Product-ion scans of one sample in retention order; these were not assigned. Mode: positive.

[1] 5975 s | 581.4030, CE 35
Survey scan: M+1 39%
563.4876:999 564.5313:541 413.3978:297 481.4916:153 505.4351:145 523.4288:143 539.4350:133 395.4604:132 247.1904:118 414.4567:100 269.2722:95 373.3876:83 273.2300:77 299.3279:75 221.0948:74 275.2022:73 540.6202:72 506.6042:69

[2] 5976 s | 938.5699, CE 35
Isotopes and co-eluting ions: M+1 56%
903.3581:999 739.6547:157 919.7324:119 417.2507:86 739.0534:86 721.4878:83 686.5754:77 804.4036:69 685.7250:66 431.1155:56 462.4250:53 632.6061:46 885.9632:46 921.2043:46 703.3886:43 925.8340:43 684.6943:43 575.6243:43

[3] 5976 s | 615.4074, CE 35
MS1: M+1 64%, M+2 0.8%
597.4103:999 429.4748:196 557.3965:151 377.2701:50 523.3873:45 389.3334:44 579.4756:43 247.0916:40 221.0983:38 261.2484:36 351.4118:32 447.3691:31 497.4134:28 287.3073:28 365.4217:28 311.2938:27 427.3120:27 445.4515:27

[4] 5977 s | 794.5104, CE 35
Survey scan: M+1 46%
597.4823:999 759.3691:314 777.5102:193 776.8183:142 760.3232:133 517.4713:117 661.5339:105 598.5977:91 766.7670:78 706.5718:78 613.5284:69 469.7096:69 734.6181:64 579.4279:62 501.4912:61 541.3877:55 752.3307:53 583.5054:50

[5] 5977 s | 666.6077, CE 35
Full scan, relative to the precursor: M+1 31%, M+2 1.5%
649.2955:999 648.2645:611 628.3912:319 607.6523:277 647.4238:260 617.2390:235 492.3682:227 620.1249:219 560.4987:127 599.4107:118 395.2272:118 575.8133:110 635.2828:109 512.6119:109 306.8806:109 345.3034:109 479.1680:103 504.6718:101

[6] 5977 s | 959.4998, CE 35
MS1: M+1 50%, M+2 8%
795.4684:999 796.5500:410 471.3832:266 527.3832:248 528.3409:67 472.3911:33

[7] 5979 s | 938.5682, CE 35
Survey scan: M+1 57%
903.4296:999 739.5121:183 417.1472:143 435.2515:70 867.7653:63 418.1597:54 919.6568:47 878.4229:47 547.0906:45 657.3054:43 575.7987:42 451.2984:38 663.2692:38 761.3661:34 885.9136:29 725.4321:29 733.8004:27 920.3201:27

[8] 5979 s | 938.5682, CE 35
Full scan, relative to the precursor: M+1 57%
903.4234:999 739.4229:97 575.5787:49 867.3098:44 885.5273:38 904.3837:37 721.3748:34 920.9762:30 557.3685:27 418.1323:24 703.4220:21 884.8138:21 827.8628:21

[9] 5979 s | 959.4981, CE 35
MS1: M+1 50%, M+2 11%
795.4962:999 527.3500:233 471.3389:227 796.1126:24

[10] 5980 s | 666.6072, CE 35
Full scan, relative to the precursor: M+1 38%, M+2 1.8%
648.1029:999 648.7314:968 528.5037:521 606.4348:503 455.5168:486 538.5630:468 631.2712:467 474.2697:398 539.3317:360 384.3384:360 638.4533:323 484.4637:323 410.3563:306 536.2946:305 495.5732:270 560.9481:270 343.0920:254 591.2689:254

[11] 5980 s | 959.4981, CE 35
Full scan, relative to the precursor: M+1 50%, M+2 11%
795.4825:999 796.5434:353 527.3444:233 471.3047:199 528.4088:64 472.4116:33 913.9262:23

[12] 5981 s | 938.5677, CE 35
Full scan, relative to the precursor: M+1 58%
903.4726:999 739.5434:418 417.3591:251 919.5101:208 695.7151:125 435.3127:122 436.2905:91 885.2614:83 721.5237:83 546.7358:67 863.3651:67 495.7363:55 626.6120:51 920.1693:51 683.3661:48 693.4017:47 865.8949:47 685.1111:43

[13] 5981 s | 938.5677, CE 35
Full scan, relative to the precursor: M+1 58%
903.4258:999 739.3679:111 904.5184:106 885.4755:97 471.5145:76 920.5782:40 886.5364:40 867.6100:25 418.2028:24 721.1155:22

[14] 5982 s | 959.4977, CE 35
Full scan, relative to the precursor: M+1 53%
795.5587:999 527.3741:236 471.3430:210 940.6397:69

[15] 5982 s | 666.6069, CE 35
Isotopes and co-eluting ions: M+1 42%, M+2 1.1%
648.5531:999 630.6353:355 613.6483:223 629.8545:221 404.2209:203 595.6053:202 443.9317:184 468.7021:174 421.4786:173 496.4097:173 600.3163:165 328.2145:164 401.1075:163 537.9807:157 608.6051:145 535.2624:145 514.4521:144 242.1088:135

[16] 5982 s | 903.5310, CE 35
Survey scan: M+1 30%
575.5054:999 471.4076:759 557.4940:321 739.5098:302 884.9073:181 885.5713:180 453.5451:128 857.7969:97 867.8032:93 703.6249:82 447.7339:64 635.2075:62 379.6641:58 709.6944:51 595.5724:47 559.5717:47 573.1870:47 679.9526:47

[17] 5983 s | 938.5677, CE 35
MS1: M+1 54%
903.3931:999 904.4859:119 739.2682:119 575.3937:89 417.1169:88 885.3837:74 471.3253:63 739.9556:58 781.6618:45 921.7206:40 871.6586:39 880.7408:34 721.3553:30 916.7912:30 635.5942:28 920.8587:26 755.7525:22 802.4905:21

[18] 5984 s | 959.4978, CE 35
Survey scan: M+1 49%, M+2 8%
795.4709:999 527.2549:208 471.2593:142 892.5416:24 743.4123:22

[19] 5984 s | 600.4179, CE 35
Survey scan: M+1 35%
582.4572:999 583.5853:933 363.3436:530 558.3875:509 557.2562:497 234.2325:320 209.1216:294 585.5971:289 564.5757:272 223.1133:232 364.2394:219 379.2426:203 219.1624:199 542.6086:181 197.1977:178 362.3342:162 329.3842:158 465.5228:153

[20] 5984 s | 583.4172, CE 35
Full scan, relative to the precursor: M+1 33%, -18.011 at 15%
565.4809:999 377.4044:347 491.5037:295 564.3893:250 490.3895:178 363.2808:156 233.1944:150 351.2241:134 167.0882:119 547.4511:116 395.4417:109 443.4689:87 311.1368:85 359.3175:84 375.2868:80 429.5107:78 259.1949:72 389.3181:70

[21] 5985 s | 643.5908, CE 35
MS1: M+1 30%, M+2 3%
625.4349:999 607.3917:363 624.7444:137 371.9724:96 371.0610:95 335.6516:83 491.2003:73 626.4943:64 529.7729:59 593.4648:59 569.4016:52 425.3518:52 592.7718:50 608.2091:47 585.8788:45 515.7299:43 533.5660:38 545.0095:38

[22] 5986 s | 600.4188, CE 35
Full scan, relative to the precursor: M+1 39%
581.4783:999 582.4445:867 557.3962:559 363.3406:421 585.4917:322 377.1232:299 209.2088:267 234.1907:260 219.1030:245 233.1217:242 431.3629:219 507.4857:217 273.2419:201 347.3349:199 365.3640:198 299.2864:197 563.4438:192 379.4285:191

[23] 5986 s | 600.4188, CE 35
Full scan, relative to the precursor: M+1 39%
583.5800:999 582.6313:627 363.3451:549 557.4215:393 558.4229:312 234.2564:299 586.5783:245 299.2717:242 209.2318:239 364.3229:233 219.2009:212 285.2976:196 585.6476:180 235.2533:175 315.3531:170 378.3293:144 379.3302:143 211.2144:135

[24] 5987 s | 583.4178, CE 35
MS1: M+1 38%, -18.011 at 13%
565.4762:999 377.2159:380 491.5012:370 564.6348:326 351.2553:255 490.4077:195 233.1523:176 363.4009:168 167.1328:131 429.4188:112 547.4770:103 259.1488:102 395.3735:88 317.3412:88 375.4386:83 273.2894:81 221.1896:80 349.2693:77

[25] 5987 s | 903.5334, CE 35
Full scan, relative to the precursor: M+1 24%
471.4605:999 557.6259:704 575.5469:492 703.6694:331 856.9488:230 565.6901:229 885.6246:204 721.3935:179 739.7020:171 447.3962:162 539.8564:145 625.4609:144 539.1884:112 414.2968:110 685.6102:102 607.5504:102 845.6402:94 769.5128:85

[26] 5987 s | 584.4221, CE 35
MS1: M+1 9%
565.4543:999 566.5056:417 377.3796:313 491.5387:207 363.3749:138 351.3305:125 167.0912:102 547.4820:100 233.1761:96 429.2592:92 311.2581:88 443.3713:87 317.2813:65 375.2861:64 378.3566:63 259.3069:59 485.4157:59 401.2954:56

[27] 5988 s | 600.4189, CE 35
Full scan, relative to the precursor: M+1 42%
581.4713:999 582.5446:712 557.3172:574 363.3548:376 585.3795:323 222.9898:272 234.1789:253 209.2308:227 377.2817:225 563.4751:204 417.4017:193 431.4065:192 221.1969:187 299.3278:184 362.2819:178 539.4566:175 541.3951:171 567.5201:163

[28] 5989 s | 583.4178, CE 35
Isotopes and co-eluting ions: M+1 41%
565.4832:999 377.3578:403 491.5046:304 564.5732:293 490.4289:227 351.3216:218 363.4145:164 233.1955:162 311.2867:148 167.0948:136 429.4593:130 443.3811:128 375.3981:115 527.5573:110 547.5844:100 259.2891:87 401.3577:84 383.3926:80

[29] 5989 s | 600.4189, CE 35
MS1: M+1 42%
582.4102:999 583.4266:848 363.4072:741 585.4453:641 557.4948:476 234.2298:449 465.3364:385 223.1337:375 379.3517:359 209.1115:339 558.4427:324 364.2948:293 219.1591:271 586.5238:251 573.2697:250 568.4379:235 539.4164:222 221.1550:218

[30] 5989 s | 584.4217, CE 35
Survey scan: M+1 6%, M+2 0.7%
565.4658:999 377.2985:469 566.5028:398 491.4064:313 233.0869:185 311.2241:122 351.4007:120 167.1150:113 363.3583:108 429.3569:104 391.3821:98 378.2571:92 547.6166:90 443.4716:84 345.3794:82 430.3242:81 375.4161:80 259.2051:76

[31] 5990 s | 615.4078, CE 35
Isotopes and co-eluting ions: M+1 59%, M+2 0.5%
599.5070:999 598.6182:453 581.5541:119 559.6392:112 287.3033:88 558.4643:78 431.2625:73 467.4987:49 375.3417:47 541.3564:47 473.9114:46 209.2462:46 583.4418:44 499.2231:40 395.4702:40 300.3644:40 292.1011:40 409.2473:39

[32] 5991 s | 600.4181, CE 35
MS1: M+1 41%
581.4426:999 582.4368:855 557.4799:487 363.3115:478 585.4342:407 234.2291:329 223.1868:328 209.1548:317 377.3308:274 465.3624:263 379.3236:240 567.5216:234 539.5475:228 197.1460:216 507.3410:211 299.3405:207 541.4401:202 233.1699:200

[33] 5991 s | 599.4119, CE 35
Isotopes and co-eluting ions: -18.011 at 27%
581.4872:999 377.4066:286 431.4080:255 507.4440:249 563.5098:240 541.5560:193 417.3534:167 365.3858:148 580.4708:141 221.1210:131 233.2248:131 291.1565:127 413.4147:114 459.5057:113 299.2858:110 391.2730:107 557.5969:106 209.1848:105

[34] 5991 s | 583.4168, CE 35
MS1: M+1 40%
565.4786:999 377.3654:546 566.5172:351 491.3875:335 363.3547:209 233.1380:178 351.3752:157 547.4470:126 375.3796:109 429.2785:105 378.4221:104 167.0916:94 443.4496:88 311.1844:86 527.4859:86 451.4036:85 492.4893:74 365.3699:72

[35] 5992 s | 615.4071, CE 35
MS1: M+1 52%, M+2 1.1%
599.4059:999 598.6373:194 581.2159:147 588.7076:66 454.6802:54 212.2194:53 409.2800:53 559.6954:50 597.4673:48 213.2177:44 558.5765:40 367.0061:37 484.5092:36 365.4459:34 420.7265:34 469.3423:32 209.1909:31 315.2544:30

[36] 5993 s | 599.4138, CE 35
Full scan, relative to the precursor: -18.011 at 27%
581.5781:999 563.4982:299 377.2791:265 431.4244:251 541.4948:242 507.5219:227 459.4410:166 523.4227:149 221.1813:140 365.3499:134 580.7365:132 417.4040:110 557.5580:110 209.1178:109 299.2948:103 291.2820:101 247.2174:90 233.2028:89

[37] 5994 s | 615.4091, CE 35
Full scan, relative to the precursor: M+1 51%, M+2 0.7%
599.5931:999 598.7187:416 301.1605:93 541.7219:79 356.9214:58 409.4186:58 313.2033:57 347.3502:50 488.8846:48 602.6487:46 431.4807:45 221.0247:43 372.1393:38 389.4197:36 581.1921:36 448.0923:34 523.3394:34 230.9563:31

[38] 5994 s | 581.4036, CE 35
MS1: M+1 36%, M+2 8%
563.5046:999 413.4506:183 395.4598:99 505.5893:82 539.6270:76 221.1357:72 311.2501:71 489.5203:71 359.3264:66 273.1340:65 247.2324:64 299.2413:59 549.4828:57 239.0148:56 525.5344:53 371.3219:52 545.5196:51 209.2068:48

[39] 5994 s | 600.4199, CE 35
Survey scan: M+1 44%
584.4108:999 559.3825:252 587.4583:236 364.0997:147 558.3064:144 210.0227:142 365.3953:130 541.0600:125 483.5905:95 234.1994:90 546.7100:85 413.2255:82 310.0189:81 551.5243:79 533.5596:77 220.1865:71 298.3647:70 527.4712:70

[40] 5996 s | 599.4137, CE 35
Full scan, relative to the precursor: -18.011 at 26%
581.4849:999 431.4568:260 507.5457:209 563.5076:173 377.3443:141 233.1797:117 391.3361:110 541.4890:110 413.3842:97 361.3362:93 459.3745:89 359.3481:84 221.2144:84 417.3918:84 557.5685:80 523.5568:76 299.2356:75 499.3453:74

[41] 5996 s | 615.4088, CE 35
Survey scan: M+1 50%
598.4578:999 597.4854:699 557.4463:233 558.4617:190 430.4345:138 429.4587:102 311.2713:84 523.5146:64 392.1423:60 524.4636:58 506.3977:55 606.7486:54 348.3777:48 418.5105:48 447.3406:47 234.2117:40 211.1102:40 354.4179:40

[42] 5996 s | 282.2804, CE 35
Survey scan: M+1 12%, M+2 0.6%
265.2643:999 247.2018:910 149.0510:81 163.1459:78 135.1172:64 177.1913:63 128.0067:49 191.1580:48 198.2387:46 109.0579:46 137.0860:41 95.0186:40 110.9351:40 167.0791:39 184.1349:38 156.0241:36 150.9978:35 226.2514:35

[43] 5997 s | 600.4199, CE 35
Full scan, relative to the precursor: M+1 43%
584.6093:999 583.5951:795 559.4433:565 587.6406:443 558.6500:413 569.3436:310 265.3140:235 379.9773:234 224.1866:233 219.1207:221 345.3680:209 417.2908:177 300.2783:173 299.1960:167 336.1702:165 540.8183:158 218.1900:158 285.2940:152

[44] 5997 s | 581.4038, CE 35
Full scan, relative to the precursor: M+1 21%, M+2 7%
563.5017:999 413.2424:243 523.5546:170 261.1501:103 383.3471:98 562.3965:92 395.3527:82 505.4932:78 481.4791:73 283.2017:67 355.2864:63 489.4783:62 273.1710:61 441.4869:61 545.4525:61 539.6268:61 299.1538:58 311.2423:58

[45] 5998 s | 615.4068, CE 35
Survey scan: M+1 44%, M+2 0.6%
597.4566:999 429.4757:172 557.5186:168 261.2963:83 221.1186:74 579.5530:62 447.4072:46 351.3461:45 247.1675:42 377.3777:42 497.5030:38 287.2402:37 273.2227:33 523.4120:33 491.4738:30 555.6024:30 233.1469:29 309.2439:28

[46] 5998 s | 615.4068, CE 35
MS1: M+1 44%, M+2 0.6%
598.4459:999 597.4374:434 557.5185:180 558.6068:158 430.3038:99 556.5450:80 524.4229:77 285.2798:72 351.2573:68 429.3546:65 223.1124:63 448.3748:62 473.4723:60 261.2710:57 580.5492:55 540.4463:53 221.1743:46 479.4771:45

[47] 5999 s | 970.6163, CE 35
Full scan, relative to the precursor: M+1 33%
951.9052:999 806.4641:740 914.6326:509 952.6424:471 826.6872:361 910.8884:322 872.2202:302 896.8513:284 827.9018:208 657.4783:208 835.6803:190 659.5944:170

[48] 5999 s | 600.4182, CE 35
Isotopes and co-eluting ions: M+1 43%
584.5537:999 235.0889:534 583.6912:532 559.4352:461 223.1562:377 558.5955:325 209.8970:250 221.0171:211 363.4385:195 587.4564:191 364.3826:186 569.3141:182 365.4355:178 275.2861:173 481.4279:161 193.0643:154 199.1174:141 523.5130:140

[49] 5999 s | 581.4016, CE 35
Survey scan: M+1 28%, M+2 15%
563.4178:999 413.4317:173 523.4244:92 223.1279:73 489.5417:70 317.2427:68 209.1717:65 395.4333:63 545.6146:63 309.0641:61 383.3942:60 441.4018:58 275.2741:57 181.1340:52 247.3060:50 377.1592:50 173.1448:47 196.9471:45

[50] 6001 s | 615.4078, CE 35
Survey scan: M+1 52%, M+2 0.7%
597.4373:999 429.3864:173 557.5475:136 221.2019:68 523.3560:56 579.2382:56 598.4296:52 377.4309:43 233.1993:39 285.1481:39 261.2115:34 447.2882:33 273.3407:32 555.5125:32 389.3728:31 375.2846:28 287.2366:28 445.4768:28

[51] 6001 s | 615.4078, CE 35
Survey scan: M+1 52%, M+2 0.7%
598.5886:999 597.5009:501 557.4860:153 430.4517:141 558.5125:120 377.2924:66 287.3467:56 303.0668:54 276.2610:46 524.5196:46 220.9390:45 580.3938:44 498.4826:41 573.5147:41 364.2772:37 429.3482:36 376.2695:33 312.1400:31

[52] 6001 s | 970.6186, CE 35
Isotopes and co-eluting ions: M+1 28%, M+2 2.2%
934.6602:999 750.5049:891 914.7276:590 954.3809:584 920.2544:554 713.7463:482 337.2337:448 788.4433:447 659.4708:411 694.7670:379 734.6168:344 805.8885:342 953.2913:275

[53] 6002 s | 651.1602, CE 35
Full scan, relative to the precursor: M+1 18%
271.0629:999 519.2214:616 565.1469:63 632.7114:48 633.6789:40 475.1613:39 433.0999:33

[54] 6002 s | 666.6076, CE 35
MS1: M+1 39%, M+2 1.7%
649.3945:999 607.4077:224 417.5085:192 389.3408:145 610.5505:105 341.2438:83 609.6115:83 489.2184:78 650.0236:73 280.1566:71 328.1959:68 521.1951:68 579.2578:68 491.7079:67 361.0408:62 480.7163:62 592.3323:57 227.2725:57

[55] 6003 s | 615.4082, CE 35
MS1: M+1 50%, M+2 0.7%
597.5944:999 596.9854:190 429.5026:181 557.5098:118 221.1977:58 377.3240:56 261.2118:55 523.4435:53 311.2975:45 447.4537:39 497.4907:37 579.4130:33 285.3124:31 233.1599:31 323.3763:30 513.4626:28 363.2092:27 473.3669:26

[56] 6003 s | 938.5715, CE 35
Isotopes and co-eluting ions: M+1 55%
903.5288:999 739.5494:268 775.6053:231 920.2411:184 885.4830:174 417.1641:169 607.6226:100 453.2885:95 686.9180:87 669.1980:79 476.4905:79 450.4744:79 623.5705:76 431.7051:69 417.9899:68 471.2875:58 693.6041:58 720.6122:53

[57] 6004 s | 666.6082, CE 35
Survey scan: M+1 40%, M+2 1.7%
648.4351:999 405.2480:268 387.3757:219 599.3852:202 621.4575:195 649.5739:195 570.5812:153 620.7901:131 347.7572:124 456.4501:123 617.3885:116 355.0257:109 634.5478:109 614.5142:102 298.7586:95 583.6982:95 540.5341:94 290.2159:94

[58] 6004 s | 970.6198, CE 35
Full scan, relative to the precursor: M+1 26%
951.6746:999 806.2657:999 943.3159:939 806.9210:656 811.3361:654 712.6243:652 856.8156:566 672.7219:479 840.0496:477 908.5328:436 732.0773:392 897.1332:348 659.0977:306 923.7510:262 942.5859:262

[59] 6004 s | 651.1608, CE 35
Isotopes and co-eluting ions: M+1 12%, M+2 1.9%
271.0277:999 519.2376:804 565.1647:81 633.3959:64 433.0945:57 632.5013:48 475.2450:45 615.5845:21

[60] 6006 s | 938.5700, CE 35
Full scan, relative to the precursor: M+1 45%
903.3667:999 739.4181:185 885.3146:167 721.6578:109 417.1865:73 430.4935:36 877.4291:36 669.3251:31 575.6893:31 471.4724:27 613.4997:27 904.0187:24 435.0752:22 919.8745:22 557.3024:20

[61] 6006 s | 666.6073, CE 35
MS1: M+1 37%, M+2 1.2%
648.5911:999 649.4896:362 599.3783:327 617.2493:325 423.3932:238 438.5188:236 469.2465:228 437.1892:219 620.5549:179 631.5266:163 405.2672:163 485.5938:149 567.3502:147 566.3281:139 473.3472:130 623.0141:123 491.5510:122 501.3162:114

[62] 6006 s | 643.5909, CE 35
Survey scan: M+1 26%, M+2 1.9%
625.4994:999 479.2643:450 335.2760:450 607.6126:197 597.3263:153 600.5337:138 624.4095:97 582.3701:93 306.2171:85 271.1147:85 446.1147:81 337.2363:77 606.3793:73 545.6009:65 539.1286:61 587.5352:61 308.1411:61 232.1582:57

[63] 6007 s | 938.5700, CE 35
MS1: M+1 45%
903.4735:999 904.5687:392 739.4446:192 721.3447:138 885.3705:107 471.5221:71 453.5085:71 886.5542:54 575.4088:44 557.3448:44 576.6078:42 921.0633:40 868.7247:37 867.5555:33 855.9127:30 669.9095:28 417.6694:24 489.0314:24

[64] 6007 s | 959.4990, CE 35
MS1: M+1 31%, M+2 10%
795.5517:999 527.2735:104 471.1755:92 681.5063:49 913.7065:29 914.5761:22 679.4540:21

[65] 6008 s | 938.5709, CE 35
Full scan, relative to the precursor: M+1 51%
903.5607:999 739.5122:381 885.5137:226 575.4038:190 920.8276:140 471.2399:129 919.6984:117 417.1261:114 721.4500:91 668.1342:43 499.4062:35 849.6609:33 436.1428:31 782.5458:31 539.4929:30 435.3094:30 571.7658:29 453.4145:28

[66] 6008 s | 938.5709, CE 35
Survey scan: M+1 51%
903.4719:999 904.4460:334 739.5443:328 575.5293:161 721.3715:103 885.4694:91 557.5509:68 471.4348:65 740.5538:47 867.6756:39 722.4625:30 921.6622:27 738.9112:23 862.9962:21

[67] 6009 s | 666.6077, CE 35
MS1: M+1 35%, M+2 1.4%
648.6902:999 617.5061:428 649.5992:382 647.9304:370 631.4743:366 620.6324:285 528.9982:188 241.1815:179 455.8050:164 465.3478:139 650.4962:139 473.3085:131 510.0913:123 327.0154:123 635.1229:115 599.4088:114 623.3804:114 585.0991:106

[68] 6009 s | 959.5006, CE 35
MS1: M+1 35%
795.4460:999 527.2878:221 471.3510:159 941.6763:28 617.4317:26

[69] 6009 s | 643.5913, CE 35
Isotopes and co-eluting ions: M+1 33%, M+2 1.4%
625.5411:999 479.1589:843 607.3085:188 291.1080:177 439.2869:172 626.4116:137 585.3340:117 592.5662:101 224.0299:96 593.2415:96 433.1733:91 226.0752:88 218.8466:86 551.6041:76 415.3662:71 389.2033:71 584.0432:71 611.6913:66

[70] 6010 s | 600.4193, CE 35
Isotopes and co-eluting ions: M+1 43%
583.4311:999 582.5676:652 363.2572:398 558.3273:396 234.1809:390 565.6184:332 557.2353:281 586.6215:251 209.2154:250 364.3757:250 223.1897:223 573.4337:212 219.1620:176 567.4811:175 237.2141:174 381.2386:170 375.3018:152 235.2733:144

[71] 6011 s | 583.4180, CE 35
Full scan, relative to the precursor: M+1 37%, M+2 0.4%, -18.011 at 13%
565.4866:999 377.3831:300 564.5964:281 490.4662:179 491.5153:179 363.3781:174 351.3867:159 547.4721:141 527.4948:135 311.2510:107 429.5165:100 233.1833:99 259.2805:98 167.0506:96 365.3167:95 197.1444:77 415.1151:67 247.2100:64

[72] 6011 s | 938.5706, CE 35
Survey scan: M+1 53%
903.4367:999 739.4495:288 904.4465:223 885.4218:115 721.4637:88 471.5431:81 575.4887:71 557.4005:58 867.5129:46 740.2878:38 886.4639:32 418.2341:24 659.4095:22

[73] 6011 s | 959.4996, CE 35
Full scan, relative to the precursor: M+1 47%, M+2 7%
795.5435:999 527.3198:205 471.3931:175 681.2913:44

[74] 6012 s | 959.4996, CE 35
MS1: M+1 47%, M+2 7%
795.5142:999 796.5707:383 527.3097:174 471.3594:138 528.3841:27 472.2529:26 681.6102:20 915.1733:20

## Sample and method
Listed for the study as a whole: Petroselinum crispum, blank sample
Acquired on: LTQ-FT (Thermo Fisher Scientific)
This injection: organism: Petroselinum crispum; tissue: shoot; cultivar: Paramount
Dataset: LC-MS analysis of parsley
Accession: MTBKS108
